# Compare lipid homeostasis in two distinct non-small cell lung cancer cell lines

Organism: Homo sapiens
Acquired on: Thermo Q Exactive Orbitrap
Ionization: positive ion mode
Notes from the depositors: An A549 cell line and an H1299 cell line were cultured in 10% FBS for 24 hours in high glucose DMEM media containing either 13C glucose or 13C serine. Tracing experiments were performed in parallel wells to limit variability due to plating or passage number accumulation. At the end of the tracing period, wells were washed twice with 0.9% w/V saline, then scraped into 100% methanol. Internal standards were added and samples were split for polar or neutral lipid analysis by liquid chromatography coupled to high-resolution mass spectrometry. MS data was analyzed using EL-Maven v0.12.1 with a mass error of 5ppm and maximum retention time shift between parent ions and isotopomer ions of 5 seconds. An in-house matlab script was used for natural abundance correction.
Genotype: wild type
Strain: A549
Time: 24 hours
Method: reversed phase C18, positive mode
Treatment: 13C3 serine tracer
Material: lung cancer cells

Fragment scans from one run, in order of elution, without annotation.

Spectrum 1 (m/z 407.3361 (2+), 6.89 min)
mz: 50.209 int: 14
mz: 57.070 int: 33
mz: 71.085 int: 18
mz: 85.101 int: 24
mz: 89.060 int: 100
mz: 91.997 int: 23
mz: 111.200 int: 15
mz: 133.086 int: 34
mz: 166.035 int: 14
mz: 271.783 int: 14

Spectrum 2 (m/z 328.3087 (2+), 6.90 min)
mz: 88.779 int: 9
mz: 93.939 int: 8
mz: 95.016 int: 19
mz: 98.984 int: 16
mz: 108.131 int: 11
mz: 181.928 int: 12
mz: 196.476 int: 9
mz: 202.544 int: 8
mz: 215.268 int: 9
mz: 328.309 int: 100

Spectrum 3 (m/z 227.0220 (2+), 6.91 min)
mz: 62.982 int: 100
mz: 69.070 int: 26
mz: 121.065 int: 23
mz: 121.101 int: 25
mz: 123.080 int: 23
mz: 126.066 int: 32
mz: 140.045 int: 19
mz: 169.072 int: 24
mz: 169.085 int: 20
mz: 229.038 int: 63

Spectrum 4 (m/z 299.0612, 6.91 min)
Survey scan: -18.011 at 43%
mz: 73.047 int: 10
mz: 91.057 int: 13
mz: 147.029 int: 5
mz: 227.040 int: 12
mz: 240.907 int: 5
mz: 258.915 int: 7
mz: 268.996 int: 15
mz: 283.049 int: 37
mz: 285.027 int: 100
mz: 299.060 int: 41

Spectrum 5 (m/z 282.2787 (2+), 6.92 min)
mz: 282.278 int: 11
mz: 284.030 int: 21
mz: 300.061 int: 100

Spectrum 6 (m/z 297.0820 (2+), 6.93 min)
mz: 281.050 int: 9
mz: 283.030 int: 19
mz: 299.061 int: 100

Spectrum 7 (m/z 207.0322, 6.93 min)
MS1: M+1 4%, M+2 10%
mz: 60.056 int: 87
mz: 80.099 int: 39
mz: 91.054 int: 100
mz: 119.085 int: 75
mz: 129.070 int: 61
mz: 133.101 int: 65
mz: 162.997 int: 44
mz: 207.033 int: 50

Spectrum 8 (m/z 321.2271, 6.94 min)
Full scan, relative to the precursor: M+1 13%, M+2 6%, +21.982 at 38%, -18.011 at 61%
mz: 50.904 int: 46
mz: 53.952 int: 46
mz: 74.913 int: 46
mz: 80.948 int: 52
mz: 98.984 int: 97
mz: 104.992 int: 100

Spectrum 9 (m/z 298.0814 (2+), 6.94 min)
mz: 282.051 int: 11
mz: 284.030 int: 19
mz: 300.061 int: 100

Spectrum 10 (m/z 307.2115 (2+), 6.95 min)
mz: 56.050 int: 6
mz: 81.070 int: 5
mz: 95.085 int: 4
mz: 164.920 int: 13
mz: 259.312 int: 18
mz: 271.312 int: 14
mz: 289.322 int: 100

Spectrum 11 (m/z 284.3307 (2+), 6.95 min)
mz: 60.081 int: 3
mz: 66.975 int: 2
mz: 102.400 int: 2
mz: 164.920 int: 16
mz: 269.997 int: 2
mz: 272.632 int: 2
mz: 284.330 int: 100
mz: 286.027 int: 4
mz: 289.645 int: 2
mz: 302.059 int: 29

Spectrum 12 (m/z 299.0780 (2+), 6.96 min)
mz: 283.048 int: 10
mz: 285.028 int: 18
mz: 301.059 int: 100

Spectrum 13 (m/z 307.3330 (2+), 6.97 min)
mz: 56.050 int: 7
mz: 67.054 int: 4
mz: 95.085 int: 5
mz: 164.920 int: 14
mz: 259.312 int: 20
mz: 271.311 int: 14
mz: 289.322 int: 100

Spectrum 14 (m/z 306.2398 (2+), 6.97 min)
mz: 76.930 int: 9
mz: 109.870 int: 9
mz: 150.604 int: 10
mz: 164.920 int: 34
mz: 171.014 int: 36
mz: 223.118 int: 11
mz: 239.112 int: 22
mz: 258.307 int: 15
mz: 288.316 int: 91
mz: 306.239 int: 100

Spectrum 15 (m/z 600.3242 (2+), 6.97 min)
mz: 86.096 int: 12
mz: 104.107 int: 85
mz: 146.981 int: 18
mz: 313.275 int: 9
mz: 411.344 int: 13
mz: 422.295 int: 9
mz: 437.201 int: 44
mz: 459.247 int: 100
mz: 518.321 int: 29
mz: 616.471 int: 9

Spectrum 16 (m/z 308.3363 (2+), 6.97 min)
mz: 56.050 int: 8
mz: 76.021 int: 6
mz: 121.028 int: 5
mz: 162.023 int: 5
mz: 164.920 int: 11
mz: 166.916 int: 6
mz: 260.315 int: 27
mz: 272.315 int: 17
mz: 290.325 int: 100
mz: 314.225 int: 5

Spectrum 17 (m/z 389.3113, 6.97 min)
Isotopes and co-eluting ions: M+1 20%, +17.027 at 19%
mz: 60.056 int: 100
mz: 108.026 int: 6
mz: 118.086 int: 6
mz: 123.947 int: 7
mz: 186.151 int: 6
mz: 273.810 int: 6

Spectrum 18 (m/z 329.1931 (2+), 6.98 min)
mz: 98.984 int: 100
mz: 123.042 int: 10
mz: 129.018 int: 6
mz: 164.920 int: 14
mz: 183.062 int: 7
mz: 197.078 int: 7
mz: 214.723 int: 6
mz: 255.119 int: 6
mz: 306.947 int: 6
mz: 329.192 int: 12

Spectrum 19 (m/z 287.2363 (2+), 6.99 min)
mz: 109.101 int: 23
mz: 121.101 int: 23
mz: 159.116 int: 15
mz: 161.132 int: 16
mz: 171.116 int: 14
mz: 173.132 int: 15
mz: 185.132 int: 14
mz: 243.210 int: 23
mz: 269.225 int: 53
mz: 287.236 int: 100

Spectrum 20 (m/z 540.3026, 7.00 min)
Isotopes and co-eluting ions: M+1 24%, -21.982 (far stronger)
mz: 91.992 int: 4
mz: 437.203 int: 100

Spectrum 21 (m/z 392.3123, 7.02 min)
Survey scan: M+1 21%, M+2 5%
mz: 81.018 int: 14
mz: 94.026 int: 6
mz: 126.022 int: 7
mz: 150.089 int: 7
mz: 164.919 int: 7
mz: 245.727 int: 7
mz: 257.042 int: 7
mz: 276.192 int: 100
mz: 304.772 int: 6
mz: 330.228 int: 7

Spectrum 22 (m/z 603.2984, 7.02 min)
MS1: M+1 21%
mz: 104.107 int: 78
mz: 133.041 int: 15
mz: 356.431 int: 16
mz: 459.247 int: 100

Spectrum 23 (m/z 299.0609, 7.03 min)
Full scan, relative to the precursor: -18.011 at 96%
mz: 73.047 int: 13
mz: 91.057 int: 16
mz: 164.921 int: 16
mz: 227.039 int: 8
mz: 255.038 int: 8
mz: 267.019 int: 10
mz: 268.996 int: 21
mz: 283.049 int: 57
mz: 285.027 int: 100
mz: 299.062 int: 46

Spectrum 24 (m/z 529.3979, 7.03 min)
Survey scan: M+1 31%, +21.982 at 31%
mz: 86.096 int: 6
mz: 91.049 int: 7
mz: 155.011 int: 5
mz: 184.073 int: 100
mz: 341.303 int: 9

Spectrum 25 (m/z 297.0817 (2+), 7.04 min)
mz: 281.050 int: 8
mz: 283.030 int: 19
mz: 299.061 int: 100

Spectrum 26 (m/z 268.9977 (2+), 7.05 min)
mz: 62.982 int: 8
mz: 104.992 int: 100
mz: 186.995 int: 8

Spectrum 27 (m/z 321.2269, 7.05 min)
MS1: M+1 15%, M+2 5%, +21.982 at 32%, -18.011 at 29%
mz: 98.984 int: 100
mz: 104.993 int: 43
mz: 111.923 int: 38
mz: 164.920 int: 51
mz: 203.829 int: 45
mz: 207.032 int: 43

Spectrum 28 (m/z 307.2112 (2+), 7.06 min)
mz: 56.050 int: 8
mz: 81.070 int: 5
mz: 95.085 int: 5
mz: 121.101 int: 4
mz: 164.920 int: 28
mz: 171.014 int: 8
mz: 259.312 int: 20
mz: 271.312 int: 13
mz: 289.322 int: 100

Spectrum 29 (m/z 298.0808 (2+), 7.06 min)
mz: 282.050 int: 10
mz: 284.030 int: 18
mz: 300.062 int: 100

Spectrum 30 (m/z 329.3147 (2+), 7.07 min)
mz: 86.047 int: 3
mz: 98.984 int: 39
mz: 123.042 int: 4
mz: 129.018 int: 4
mz: 136.272 int: 4
mz: 164.920 int: 6
mz: 174.778 int: 3
mz: 181.084 int: 3
mz: 193.257 int: 4
mz: 329.315 int: 100
